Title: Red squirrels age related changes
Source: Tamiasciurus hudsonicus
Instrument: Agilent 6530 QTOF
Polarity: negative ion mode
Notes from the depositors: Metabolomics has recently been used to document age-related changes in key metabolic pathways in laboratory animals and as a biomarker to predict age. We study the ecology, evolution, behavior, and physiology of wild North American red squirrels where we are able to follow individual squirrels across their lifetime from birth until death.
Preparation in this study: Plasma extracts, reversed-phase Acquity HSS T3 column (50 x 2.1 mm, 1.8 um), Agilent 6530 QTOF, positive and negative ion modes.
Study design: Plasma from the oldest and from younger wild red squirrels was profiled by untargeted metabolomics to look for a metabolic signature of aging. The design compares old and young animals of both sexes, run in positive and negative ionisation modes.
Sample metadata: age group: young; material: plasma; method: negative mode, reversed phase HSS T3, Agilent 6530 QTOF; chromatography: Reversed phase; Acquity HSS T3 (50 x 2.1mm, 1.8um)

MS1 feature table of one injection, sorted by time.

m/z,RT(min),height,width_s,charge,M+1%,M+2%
494.326,22.52,5.3e3,3,1,28,-
390.251,22.52,5.2e3,3,-,-,-
690.322,22.52,4.7e3,3,-,-,-
612.307,22.52,4.4e3,4,-,-,-
820.519,22.52,3.4e3,3,1,50,-
595.541,22.52,3.4e3,3,-,-,-
421.279,22.52,2.7e3,3,-,-,-
627.283,22.52,2.2e3,3,1,39,-
415.287,22.53,8.3e3,4,1,30,-
975.643,22.53,6.9e3,3,1,51,21
489.309,22.53,4.6e3,6,1,30,-
810.565,22.53,1.9e3,3,-,-,-
633.488,22.53,1.7e3,7,-,-,-
669.557,22.53,1.7e3,2,-,-,-
327.284,22.54,6.8e3,2,-,-,-
900.633,22.54,3.5e3,3,1,61,28
534.284,22.54,1.9e3,3,-,-,-
134.865,22.54,1.8e3,26,-,-,-
409.295,22.55,7.9e3,3,-,-,-
645.557,22.55,6.5e3,3,1,50,-
786.565,22.55,5.4e3,3,1,56,17
861.551,22.55,4.7e3,13,-,-,-
435.312,22.55,1.9e3,4,-,-,-
516.322,22.56,7.9e3,3,1,28,34
938.647,22.56,3.3e3,3,1,62,-
325.272,22.56,3.3e3,4,-,-,-
678.311,22.56,3.2e3,3,-,-,-
758.568,22.56,3.2e3,3,-,-,-
728.339,22.56,2.8e3,3,1,47,-
664.297,22.56,2.6e3,3,1,46,-
532.337,22.56,2.4e3,2,-,-,-
459.308,22.56,1.9e3,5,-,-,-
660.351,22.57,1.2e4,3,1,38,20
438.300,22.57,1.1e4,3,-,-,-
377.143,22.57,8.0e3,3,-,-,-
367.246,22.57,5.8e3,9,1,28,-
638.361,22.57,5.0e3,5,-,-,-
425.148,22.57,4.7e3,3,-,-,-
337.159,22.57,3.7e3,7,-,-,-
892.575,22.57,3.6e3,3,-,-,-
378.147,22.57,3.4e3,3,-,-,-
396.117,22.57,3.1e3,3,-,-,-
650.324,22.57,3.0e3,4,-,-,-
721.377,22.57,2.6e3,3,-,-,-
858.530,22.57,2.6e3,4,1,61,31
593.579,22.57,2.1e3,3,-,-,-
798.563,22.57,2.0e3,3,-,-,-
379.155,22.57,2.0e3,5,-,-,-
415.122,22.57,1.7e3,3,-,-,-
682.392,22.57,8.1e3,4,1,53,19
577.423,22.57,8.1e3,3,1,41,13
313.190,22.57,6.1e3,3,1,20,35
381.261,22.57,5.3e3,12,-,-,-
406.146,22.57,4.5e3,5,-,-,-
335.176,22.57,4.4e3,3,-,-,-
413.192,22.57,3.7e3,3,-,-,-
657.369,22.57,3.7e3,4,1,52,-
639.373,22.57,2.8e3,4,-,-,-
889.589,22.57,2.5e3,3,1,74,68
407.160,22.57,2.4e3,4,-,-,-
572.299,22.57,2.4e3,2,-,-,-
134.892,22.57,2.3e3,5,-,-,-
427.147,22.57,2.0e3,3,-,-,-
278.367,22.57,1.9e3,3,-,-,-
609.491,22.58,1.1e4,4,1,42,22
623.507,22.58,1.0e4,4,1,44,17
450.172,22.58,7.4e3,4,1,36,-
265.217,22.58,7.1e3,3,-,-,-
338.270,22.58,3.5e3,3,-,-,-
550.350,22.58,3.3e3,3,1,39,-
868.571,22.58,3.1e3,2,1,52,-
464.153,22.58,2.8e3,4,1,47,-
862.557,22.58,2.5e3,8,-,-,-
704.340,22.59,5.0e3,4,-,-,-
626.324,22.59,5.0e3,6,-,-,-
628.322,22.59,1.8e3,6,-,-,-
297.243,22.60,6.0e3,3,1,21,-
508.342,22.60,5.5e3,4,1,30,-
985.664,22.60,3.7e3,3,1,66,-
641.298,22.60,2.6e3,4,-,-,-
654.309,22.61,8.2e3,4,-,-,-
834.534,22.61,3.4e3,5,1,65,-
776.582,22.62,9.3e3,3,1,49,-
482.314,22.62,7.7e3,2,-,-,-
599.507,22.62,6.0e3,3,1,45,18
299.225,22.62,5.5e3,3,1,23,-
585.492,22.62,5.2e3,3,-,-,-
548.297,22.62,3.7e3,3,1,35,-
370.294,22.62,3.4e3,3,-,-,-
382.148,22.62,2.6e3,4,-,-,-
529.424,22.62,2.2e3,3,-,-,-
353.143,22.62,2.2e3,3,-,-,-
609.367,22.62,2.0e3,3,-,-,-
698.328,22.62,1.8e3,4,-,-,-
440.154,22.62,1.8e3,3,-,-,-
936.670,22.62,5.4e3,3,1,60,-
451.339,22.62,2.9e3,5,-,-,-
745.580,22.62,2.9e3,3,-,-,-
844.562,22.62,2.7e3,4,1,46,-
759.596,22.62,2.1e3,3,-,-,-
